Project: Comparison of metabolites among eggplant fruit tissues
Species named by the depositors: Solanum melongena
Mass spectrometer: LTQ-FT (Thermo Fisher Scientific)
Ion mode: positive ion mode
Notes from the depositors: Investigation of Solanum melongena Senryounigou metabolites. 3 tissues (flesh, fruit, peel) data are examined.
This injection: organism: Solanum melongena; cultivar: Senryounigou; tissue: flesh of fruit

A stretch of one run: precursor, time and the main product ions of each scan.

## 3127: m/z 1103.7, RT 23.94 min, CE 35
1084.6 112
1083.6 211
1044.5 192
1043.4 309
892.5 112
667.5 149
666.4 271
665.4 999
647.3 197
485.4 125

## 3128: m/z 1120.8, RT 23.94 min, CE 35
1102.5 999
1101.5 247
1084.8 284
1084.1 87
1044.4 583
1043.4 105
893.4 132
892.3 82
666.4 389
665.3 479

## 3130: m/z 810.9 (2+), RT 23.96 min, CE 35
1165.6 109
1164.6 224
793.7 91
788.1 191
737.6 272
736.6 999
722.7 165
681.1 117
680.1 639
666.2 210

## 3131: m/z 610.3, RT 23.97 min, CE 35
578.4 88
577.3 213
449.3 214
448.2 948
436.2 165
398.3 225
397.3 999
365.2 102
236.2 95
195.2 142

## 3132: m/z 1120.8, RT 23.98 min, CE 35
1102.9 397
1102.3 999
1084.8 142
1084.0 91
1044.5 385
893.6 117
892.4 98
810.5 83
666.4 490
665.4 331

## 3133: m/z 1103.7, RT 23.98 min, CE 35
1084.7 139
1083.6 200
1044.4 127
1043.4 273
892.5 119
666.4 266
665.3 999
647.3 215
486.3 149
485.4 119

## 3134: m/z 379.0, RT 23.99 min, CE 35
312.1 293
311.0 133
310.0 999

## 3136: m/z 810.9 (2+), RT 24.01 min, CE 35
1165.6 148
1164.6 186
1065.6 109
787.9 99
737.6 235
736.6 999
722.7 159
680.6 314
679.8 328
666.1 219

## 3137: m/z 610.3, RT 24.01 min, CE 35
577.4 253
449.3 236
448.2 938
436.3 129
398.3 240
397.3 999
368.3 107
365.3 133
236.3 90
195.2 186

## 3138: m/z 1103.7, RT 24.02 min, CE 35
1084.6 147
1083.7 240
1044.6 175
1043.4 367
892.4 165
666.4 380
665.4 999
647.4 266
486.2 138
485.3 127

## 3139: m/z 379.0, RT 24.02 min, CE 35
312.0 296
311.0 135
310.0 999

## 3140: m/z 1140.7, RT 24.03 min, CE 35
1122.7 211
1121.7 412
1084.6 75
1083.5 191
1082.6 536
1081.7 999
1010.6 47

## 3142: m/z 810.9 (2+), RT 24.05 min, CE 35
1165.6 133
1164.6 158
788.2 179
737.6 176
736.6 999
723.1 90
722.4 86
680.5 309
679.9 370
666.2 169

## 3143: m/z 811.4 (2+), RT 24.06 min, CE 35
1221.7 77
1165.6 108
1164.6 163
788.2 180
737.6 168
736.7 999
722.7 147
680.5 287
679.9 313
666.1 169

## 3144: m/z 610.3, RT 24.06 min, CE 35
578.3 76
577.3 236
449.3 224
448.3 939
436.3 104
398.3 186
397.2 999
368.3 80
365.3 141
195.2 148

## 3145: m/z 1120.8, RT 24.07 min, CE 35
1102.5 999
1101.4 138
1084.7 380
1045.7 130
1044.4 422
893.3 238
892.1 89
798.5 55
666.5 256
665.5 442

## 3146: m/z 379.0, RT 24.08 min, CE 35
312.0 267
311.0 124
310.0 999

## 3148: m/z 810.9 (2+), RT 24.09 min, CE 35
1221.6 93
1165.6 128
1164.6 221
788.1 200
737.6 180
736.7 999
722.7 171
681.1 133
680.1 617
666.2 173

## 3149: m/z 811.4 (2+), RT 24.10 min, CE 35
1221.6 145
1165.6 181
1164.6 373
788.2 292
737.1 979
736.3 999
722.6 250
681.0 189
680.1 986
666.2 240

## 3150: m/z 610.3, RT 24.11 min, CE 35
578.3 73
577.3 231
449.3 226
448.3 952
436.1 143
398.3 244
397.3 999
368.3 84
365.3 123
195.1 149

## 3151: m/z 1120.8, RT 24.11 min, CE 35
1102.6 999
1101.4 80
1084.6 146
1078.1 69
1045.7 60
1044.5 351
893.4 73
892.3 66
666.4 343
665.3 206

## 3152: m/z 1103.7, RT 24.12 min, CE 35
1084.6 158
1083.6 170
1044.5 182
1043.4 364
892.5 131
666.4 389
665.4 999
647.4 223
607.4 127
485.3 142

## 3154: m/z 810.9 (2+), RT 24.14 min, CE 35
1221.6 97
1165.6 110
1164.6 190
788.6 109
737.6 204
736.6 999
722.4 91
681.1 136
680.1 580
666.2 182

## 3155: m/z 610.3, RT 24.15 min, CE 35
577.3 255
449.3 226
448.3 919
436.2 95
398.3 233
397.3 999
368.3 106
365.3 135
236.2 88
195.1 175

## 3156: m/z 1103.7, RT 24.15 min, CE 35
1084.7 107
1083.6 246
1044.5 170
1043.4 262
892.4 109
666.4 391
665.3 999
647.3 173
486.3 121
485.3 144

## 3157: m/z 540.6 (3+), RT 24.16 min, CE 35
737.6 208
736.7 999
680.0 41
525.5 65
509.9 74
491.5 145

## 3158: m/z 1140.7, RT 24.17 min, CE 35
1123.9 101
1122.7 243
1121.7 484
1084.7 44
1083.7 257
1082.7 656
1081.6 999
1053.7 52

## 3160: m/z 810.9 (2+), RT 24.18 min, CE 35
1221.6 95
1165.6 108
1164.6 174
788.2 164
737.7 155
736.7 999
722.7 159
681.0 140
680.1 618
666.1 163

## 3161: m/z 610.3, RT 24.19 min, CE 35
577.3 264
449.2 219
448.3 970
436.2 128
398.3 270
397.3 999
368.2 104
365.3 106
236.2 89
195.1 152

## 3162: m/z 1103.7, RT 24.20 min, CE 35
1084.6 199
1083.7 214
1044.4 219
1043.4 330
892.4 156
666.3 453
665.3 999
648.5 107
647.4 214
485.3 167
